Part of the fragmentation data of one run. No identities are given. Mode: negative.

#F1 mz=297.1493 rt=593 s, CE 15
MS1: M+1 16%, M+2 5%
MZ: [79.9549,101.9344,109.9451,117.0337,119.0508,147.0423,148.1461,170.0034,183.0110,183.2217,184.0156,185.0084,186.0126,190.0797,233.8376,239.0717,241.0699,297.1488]
rel: [5,4,3,3,21,3,3,3,100,4,8,15,5,7,3,5,3,76]

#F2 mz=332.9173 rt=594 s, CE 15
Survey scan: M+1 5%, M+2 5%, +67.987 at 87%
MZ: [85.9405,94.0363,96.9604,112.9862,116.9271,154.9090,158.9632,204.1024,209.2170,217.9664,235.9854,243.9469,265.0473,265.1446,266.1428,295.2399,313.2496]
rel: [24,17,15,100,24,20,13,26,15,17,26,15,37,62,33,21,12]

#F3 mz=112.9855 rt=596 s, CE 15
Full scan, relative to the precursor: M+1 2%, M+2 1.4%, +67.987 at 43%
MZ: [57.6239,84.7526,99.9253]
rel: [14,19,100]

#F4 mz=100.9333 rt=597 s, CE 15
MZ: [60.1492,63.9348]
rel: [100,36]

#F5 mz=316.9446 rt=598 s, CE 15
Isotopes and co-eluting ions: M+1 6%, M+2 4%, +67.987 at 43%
MZ: [99.9285,107.0259,112.9838,112.9891,115.0307,115.9205,116.9249,116.9293,138.9078,157.9292,168.8675,189.0165,199.9791,216.1113,234.9790]
rel: [29,29,100,14,23,47,36,20,32,28,29,38,39,28,28]

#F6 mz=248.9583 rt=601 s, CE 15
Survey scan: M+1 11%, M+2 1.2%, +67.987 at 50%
MZ: [102.9313]
rel: [100]

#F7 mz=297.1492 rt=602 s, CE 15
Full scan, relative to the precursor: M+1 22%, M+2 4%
MZ: [119.0497,170.0019,178.2282,183.0109,183.2325,184.0130,196.0654,197.0257,199.8488,211.0406,214.8593,219.8842,251.1859,297.1481]
rel: [12,3,3,100,2,7,4,4,3,3,8,2,2,81]

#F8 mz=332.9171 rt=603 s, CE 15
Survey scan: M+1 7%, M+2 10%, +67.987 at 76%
MZ: [95.9501,112.9866,167.0473,175.8619,189.1273,196.9022,247.0769,257.0624,265.1418,265.1503,266.1445,282.3394,288.1154,297.8332]
rel: [22,84,44,21,53,34,100,35,51,89,22,51,28,32]

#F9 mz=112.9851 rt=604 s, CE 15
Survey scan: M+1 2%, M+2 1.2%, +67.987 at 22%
MZ: [59.0604,69.0433,69.9921,71.9662,81.8708,82.0751,83.9293,99.9255,100.0464,101.8685,102.1328,108.1414,111.0421]
rel: [42,74,26,28,77,49,23,100,29,88,35,90,23]

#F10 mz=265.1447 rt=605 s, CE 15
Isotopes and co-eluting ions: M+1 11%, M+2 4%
MZ: [59.9701,68.9192,96.9593,98.9559,99.9241,107.0114,116.9222,149.0418,153.0045,163.9513,166.0203,181.0852,194.9560,199.8494,200.9444,207.9429,209.8555,265.1452]
rel: [6,6,100,15,29,18,12,7,8,10,7,7,9,16,11,13,14,92]

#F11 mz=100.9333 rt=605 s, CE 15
MZ: [75.3116,83.9293,100.9316]
rel: [65,100,65]

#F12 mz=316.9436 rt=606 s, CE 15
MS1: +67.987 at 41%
MZ: [112.9880,163.9867,167.0303,183.0483,185.0253,291.2726]
rel: [75,88,87,100,79,79]

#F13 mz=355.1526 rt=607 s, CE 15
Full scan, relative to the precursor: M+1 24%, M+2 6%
MZ: [84.9391,85.9417,99.9252,100.9336,101.9340,116.9280,117.9289,118.9316,225.2212,226.2233,293.1544,294.1551,311.1574,311.1644,312.1677,337.1415,338.1430,355.1525]
rel: [7,2,11,8,2,82,8,2,4,2,6,4,6,23,6,4,2,100]

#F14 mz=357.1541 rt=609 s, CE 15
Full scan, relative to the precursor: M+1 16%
MZ: [99.9262,116.9275,117.9269,134.8920,138.0161,138.9130,156.0266,199.1082,221.1501,227.0511,298.0875,306.7438,357.1511]
rel: [30,67,100,27,25,37,35,32,25,30,65,65,23]

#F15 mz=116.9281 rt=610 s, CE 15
MZ: [99.9271,100.1467,116.9273]
rel: [100,10,33]

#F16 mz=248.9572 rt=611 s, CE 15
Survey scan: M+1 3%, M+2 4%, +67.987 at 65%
MZ: [150.0576,163.0518,185.8827,234.1102]
rel: [48,100,60,30]

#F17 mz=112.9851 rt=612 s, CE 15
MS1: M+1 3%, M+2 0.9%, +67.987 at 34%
MZ: [73.0982,82.9488,83.0047,83.9354,85.8979,97.0387,97.9301,99.9285]
rel: [29,29,34,42,58,29,30,100]

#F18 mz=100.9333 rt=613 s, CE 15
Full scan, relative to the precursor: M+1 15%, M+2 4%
MZ: [51.1806,66.9041,86.0670,90.7084]
rel: [78,70,100,56]

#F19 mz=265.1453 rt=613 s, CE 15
MZ: [96.9609,97.1084,97.9539,98.9553,116.9272,133.8734,135.0314,140.0490,145.0593,162.1445,178.9730,199.9790,208.0506,220.8435,238.0587,265.1435]
rel: [17,9,10,10,12,14,11,14,19,18,25,13,17,9,12,100]

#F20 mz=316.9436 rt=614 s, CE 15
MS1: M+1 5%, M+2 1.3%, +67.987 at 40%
MZ: [54.6628,93.1137,157.9303,186.0792]
rel: [54,100,56,48]

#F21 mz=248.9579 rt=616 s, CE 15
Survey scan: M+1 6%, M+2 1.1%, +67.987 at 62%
MZ: [51.0182,67.9630,84.0802,98.1165,99.9219,100.9318,101.1116,112.9830,119.9946,128.9195,150.0659,159.8938,163.9018,170.0247,174.0577,197.7925,218.0298,218.2111]
rel: [42,51,47,53,61,43,69,51,69,42,53,40,100,58,36,36,38,53]

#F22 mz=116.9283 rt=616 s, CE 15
MZ: [92.0270,99.9251,100.0990,100.8542,100.9256,116.9280]
rel: [15,100,22,14,17,45]

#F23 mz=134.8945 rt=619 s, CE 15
MZ: [99.9274,100.9233,134.8956]
rel: [36,69,100]

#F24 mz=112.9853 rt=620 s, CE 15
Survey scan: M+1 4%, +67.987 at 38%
MZ: [51.9741,76.0315,79.9570,94.0832,96.9009,97.9315,99.9252,101.0297,101.1318,107.1314,109.0451]
rel: [8,19,10,15,11,15,100,12,9,10,25]

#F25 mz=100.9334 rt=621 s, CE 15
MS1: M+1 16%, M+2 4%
MZ: [99.9245,101.1088]
rel: [94,100]

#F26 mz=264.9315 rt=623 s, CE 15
MZ: [79.9589,96.9656,99.9239,102.0337,123.0063,134.0058,164.0324,199.8462,207.0239,217.9473,217.9532,221.0592,236.0857,258.2559]
rel: [56,88,75,88,88,59,91,97,69,59,58,47,47,100]

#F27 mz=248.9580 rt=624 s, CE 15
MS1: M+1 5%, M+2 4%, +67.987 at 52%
MZ: [94.0323,96.8815,99.9272,109.9967,116.0412,131.9369,132.9717,153.1396,170.8673,182.1084,185.8030,207.1277,209.0484,219.9908,220.1408,233.2101,237.8543,245.0710]
rel: [69,39,29,31,34,93,50,53,100,34,38,40,34,43,53,52,34,53]

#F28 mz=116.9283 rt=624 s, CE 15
MZ: [100.9261,103.2138,116.9295]
rel: [15,27,100]

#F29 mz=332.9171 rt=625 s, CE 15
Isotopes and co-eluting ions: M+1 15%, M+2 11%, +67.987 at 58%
MZ: [99.9242,114.0679,116.9272,126.9483,136.8925,141.8950,168.0373,190.0368,192.0474,200.9542,253.0735,265.1459]
rel: [83,97,72,42,49,100,61,44,47,78,42,56]

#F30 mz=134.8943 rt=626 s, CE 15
MZ: [99.9241,134.8970]
rel: [75,100]

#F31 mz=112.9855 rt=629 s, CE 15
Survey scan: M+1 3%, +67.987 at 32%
MZ: [53.0102,80.1125,83.8956,91.9998,99.9252]
rel: [25,27,38,46,100]

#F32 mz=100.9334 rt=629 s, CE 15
MZ: [99.9245,100.1198,100.9270,100.9339]
rel: [100,27,22,68]

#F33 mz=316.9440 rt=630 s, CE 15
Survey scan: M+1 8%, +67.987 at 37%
MZ: [97.9302,112.9876,164.8710,256.8696,289.1044]
rel: [43,100,91,54,49]

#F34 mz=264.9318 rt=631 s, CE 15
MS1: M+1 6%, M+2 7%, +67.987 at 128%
MZ: [68.9621,96.9597,98.9567,127.9259,164.0346,166.9537,199.8494,209.0636,215.0971]
rel: [28,66,30,40,42,100,40,36,55]

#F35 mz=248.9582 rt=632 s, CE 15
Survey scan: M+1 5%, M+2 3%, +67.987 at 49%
MZ: [51.9452,61.0602,74.9793,88.9896,112.9128,118.8974,132.0957,135.8817,150.0149,170.8777,196.0244,204.0089,205.1253,216.2624,220.0972,228.8616]
rel: [49,40,40,29,71,42,35,51,27,27,31,38,44,67,33,100]

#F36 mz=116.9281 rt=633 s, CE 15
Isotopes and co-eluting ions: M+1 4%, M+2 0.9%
MZ: [99.9242,99.9286,100.9261,116.9296]
rel: [21,93,100,36]

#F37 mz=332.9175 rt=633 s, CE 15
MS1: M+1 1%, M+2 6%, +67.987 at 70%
MZ: [96.9365,96.9592,99.9245,116.9311,124.1583,152.9958,153.0185,166.0175,207.0995,295.8678]
rel: [30,100,32,36,34,62,34,45,38,38]

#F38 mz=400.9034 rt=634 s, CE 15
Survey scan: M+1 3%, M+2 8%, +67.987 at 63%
MZ: [100.9251,112.9854,139.9107,161.9969,167.0082,211.0464,222.0050,233.1174,343.0685]
rel: [24,100,15,42,15,18,15,50,27]

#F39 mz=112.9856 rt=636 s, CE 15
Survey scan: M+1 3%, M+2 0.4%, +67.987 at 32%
MZ: [58.9858,80.9935,109.0138,110.9248]
rel: [18,42,100,44]

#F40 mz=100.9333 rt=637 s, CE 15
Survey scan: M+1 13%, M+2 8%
MZ: [84.9318,100.9318]
rel: [100,90]

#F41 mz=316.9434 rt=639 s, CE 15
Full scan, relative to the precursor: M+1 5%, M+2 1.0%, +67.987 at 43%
MZ: [140.9060,277.5789,298.8022,299.1634]
rel: [85,58,54,100]

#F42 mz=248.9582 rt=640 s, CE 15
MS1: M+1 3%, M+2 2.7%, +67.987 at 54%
MZ: [89.0061,91.8860,116.0371,149.0079,167.1036,177.8095,181.0524,189.0935,220.2194,221.8119,221.8584,229.0219]
rel: [44,61,100,100,75,42,86,42,56,61,78,75]

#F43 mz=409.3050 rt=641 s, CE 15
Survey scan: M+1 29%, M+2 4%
MZ: [278.1583,319.2061,335.2343,336.2272,336.2363,337.2136,343.1858,351.2308,352.2312,355.9583,393.2714,393.2814,394.2802,400.8400,409.3050]
rel: [1,1,12,1,2,2,1,1,1,1,5,1,2,1,100]

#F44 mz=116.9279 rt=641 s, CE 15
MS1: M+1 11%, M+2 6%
MZ: [78.8652,101.9249,116.9277]
rel: [65,80,100]

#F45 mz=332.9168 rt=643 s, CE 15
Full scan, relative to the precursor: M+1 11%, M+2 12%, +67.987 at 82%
MZ: [112.9846,128.9650,174.0304,178.0885,238.0599,273.0828]
rel: [66,46,77,51,100,49]

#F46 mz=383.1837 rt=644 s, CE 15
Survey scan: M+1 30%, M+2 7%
MZ: [84.9377,99.9258,100.9253,100.9327,116.9282,117.9286,118.9258,253.2530,254.2561,297.2403,298.2404,321.1830,322.1883,339.1958,340.1963,365.1749,366.1786,383.1844]
rel: [2,8,2,8,56,5,2,4,2,2,2,10,2,14,5,5,2,100]

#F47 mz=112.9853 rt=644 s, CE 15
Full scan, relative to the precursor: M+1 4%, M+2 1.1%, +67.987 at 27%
MZ: [50.7367,54.6680,83.1924,99.9250]
rel: [84,95,79,100]

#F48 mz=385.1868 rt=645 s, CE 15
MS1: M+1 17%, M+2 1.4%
MZ: [84.9382,99.9252,101.9254,116.9281,117.9290,120.1479,133.0175,147.1905,170.9581,190.9936,207.0585,285.9675,322.1929,338.1783,340.1975,356.1521,375.7022,385.1837]
rel: [27,25,71,76,67,27,49,40,100,35,47,49,58,73,55,38,27,33]

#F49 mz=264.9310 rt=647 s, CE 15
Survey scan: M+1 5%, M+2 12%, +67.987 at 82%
MZ: [112.9871,116.9286,135.0107,164.0323,166.9554,183.0068,190.8257,205.9391,241.1244,250.1525]
rel: [33,42,49,100,30,40,25,26,37,49]

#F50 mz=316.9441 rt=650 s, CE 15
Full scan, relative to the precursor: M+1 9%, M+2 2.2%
MZ: [112.9867,116.9272,138.8912,163.0428,192.9646]
rel: [62,79,100,91,65]

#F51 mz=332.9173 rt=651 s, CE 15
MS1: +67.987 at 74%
MZ: [100.9340,112.9817,165.9780,220.0196,246.0514,265.0489,265.0580,273.1500,295.1311]
rel: [53,45,45,61,88,64,48,70,100]

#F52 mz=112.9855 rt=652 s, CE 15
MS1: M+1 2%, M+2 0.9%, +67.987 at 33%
MZ: [70.8968,95.8857,96.0657,99.9254,108.0825]
rel: [23,41,25,100,56]

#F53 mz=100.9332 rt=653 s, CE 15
MZ: [84.3340,90.4748]
rel: [93,100]

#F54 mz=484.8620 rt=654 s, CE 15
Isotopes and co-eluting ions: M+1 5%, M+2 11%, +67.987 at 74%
MZ: [112.9852,145.0622,201.1464,206.8981,235.9066,248.9553,298.0428]
rel: [100,13,14,8,10,19,11]

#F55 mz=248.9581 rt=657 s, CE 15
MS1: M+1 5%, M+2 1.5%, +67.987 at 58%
MZ: [86.0728,99.9243,108.0562,110.9274,113.9350,123.0829,127.9465,131.9545,141.0309,141.9598,144.1519,153.9110,155.1731,161.8281,209.8645,219.0408,229.1848,243.9128]
rel: [66,86,52,69,62,62,52,72,86,86,79,48,83,52,100,52,66,90]

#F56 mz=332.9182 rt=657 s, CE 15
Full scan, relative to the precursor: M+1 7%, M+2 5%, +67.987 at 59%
MZ: [89.0014,100.9360,103.0389,112.9857,139.0794,202.0981,265.1432,289.1436,316.1920]
rel: [21,38,29,100,19,22,21,19,33]

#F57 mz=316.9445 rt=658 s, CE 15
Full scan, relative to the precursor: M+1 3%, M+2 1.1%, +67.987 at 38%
MZ: [112.9838,117.9179,121.0293,145.0290,200.8615,209.0754,251.0491]
rel: [100,41,21,29,33,28,22]

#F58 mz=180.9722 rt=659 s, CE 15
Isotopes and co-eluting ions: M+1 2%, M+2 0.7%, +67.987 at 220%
MZ: [55.5411,130.0412,161.8906]
rel: [100,84,49]

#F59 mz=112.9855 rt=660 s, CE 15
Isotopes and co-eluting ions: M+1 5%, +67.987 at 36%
MZ: [59.8908,99.9261,99.9802,100.0751,103.0315,105.9801,110.1425]
rel: [30,88,62,52,84,100,52]

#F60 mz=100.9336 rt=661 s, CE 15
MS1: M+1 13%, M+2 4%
MZ: [91.3293]
rel: [100]

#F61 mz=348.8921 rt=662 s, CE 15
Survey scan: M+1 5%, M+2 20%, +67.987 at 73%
MZ: [68.9954,74.0259,108.9883,112.9872,187.0382,215.1085,216.2004,223.1092,265.1402,272.1253,289.1752,306.1210,329.8002]
rel: [59,21,21,69,24,19,17,36,47,100,35,17,22]

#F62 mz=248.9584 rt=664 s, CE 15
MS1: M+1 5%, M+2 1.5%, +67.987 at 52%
MZ: [50.0171,50.0438,65.9874,90.0739,111.8988,122.8586,123.8590,128.9220,141.0496,155.1152,168.0808,217.9732,226.7912,232.0762,233.2397,237.0806,237.1317,242.9411]
rel: [55,65,52,60,95,77,65,90,70,58,65,80,65,80,60,58,100,85]

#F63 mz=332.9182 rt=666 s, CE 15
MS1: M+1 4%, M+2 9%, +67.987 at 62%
MZ: [112.9827,112.9869,165.0558,177.0832,197.0406,201.0363,224.2204,239.1926,253.9930,265.0436]
rel: [41,59,33,100,65,58,29,80,65,68]

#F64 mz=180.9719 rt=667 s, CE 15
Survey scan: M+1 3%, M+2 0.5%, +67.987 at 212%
MZ: [123.0263]
rel: [100]

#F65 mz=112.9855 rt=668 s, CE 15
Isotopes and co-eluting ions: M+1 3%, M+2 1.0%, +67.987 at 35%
MZ: [56.0431,70.6707,72.4439,89.0297,89.4117,90.7978,99.9265]
rel: [37,27,41,28,34,27,100]

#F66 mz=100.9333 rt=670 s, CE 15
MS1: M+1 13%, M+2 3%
MZ: [68.8502,83.9313]
rel: [100,67]

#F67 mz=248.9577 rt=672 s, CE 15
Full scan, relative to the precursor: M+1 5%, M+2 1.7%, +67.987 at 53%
MZ: [60.9282,71.9676,88.0141,91.9110,100.9834,112.9872,114.0486,123.1573,156.0184,167.0334,182.2321,183.1240,183.1919,191.0983,203.9620,210.0653,232.0996,247.2185]
rel: [40,56,51,51,44,60,100,73,69,55,33,46,58,44,36,49,42,33]

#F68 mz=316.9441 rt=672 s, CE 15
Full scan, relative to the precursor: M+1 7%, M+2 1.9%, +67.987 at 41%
MZ: [124.0511,136.9079,162.0204,257.1502,265.0454,272.1199]
rel: [66,100,59,70,63,56]

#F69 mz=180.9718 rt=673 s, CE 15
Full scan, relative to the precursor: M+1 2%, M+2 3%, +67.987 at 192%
MZ: [59.9915,67.7803,137.0111,157.0318]
rel: [34,100,40,37]

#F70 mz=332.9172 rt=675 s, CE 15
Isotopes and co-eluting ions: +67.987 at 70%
MZ: [112.9862,116.9259,121.0300,183.0650,249.8327,276.0591]
rel: [54,57,61,57,50,100]

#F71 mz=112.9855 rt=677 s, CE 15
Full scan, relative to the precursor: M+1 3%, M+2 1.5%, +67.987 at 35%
MZ: [67.0151,88.8614,96.1063,99.9258]
rel: [39,100,51,65]

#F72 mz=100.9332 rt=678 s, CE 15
MZ: [99.9245,100.9345,101.0428,101.1493]
rel: [100,14,29,14]

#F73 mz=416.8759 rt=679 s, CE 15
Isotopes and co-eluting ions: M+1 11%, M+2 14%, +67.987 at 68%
MZ: [100.9318,112.9838,207.9040,228.2055]
rel: [100,92,100,46]

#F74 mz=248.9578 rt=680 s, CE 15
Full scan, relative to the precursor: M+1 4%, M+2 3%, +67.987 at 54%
MZ: [117.0335,117.1323,130.8387,134.1151,139.9868,145.9332,150.0950,153.9961,177.1707,183.8332,207.2427,217.8454,224.1124,225.0002,228.8533]
rel: [53,84,28,81,53,23,33,44,39,100,30,28,64,23,31]

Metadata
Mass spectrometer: Waters SYNAPT G2-S
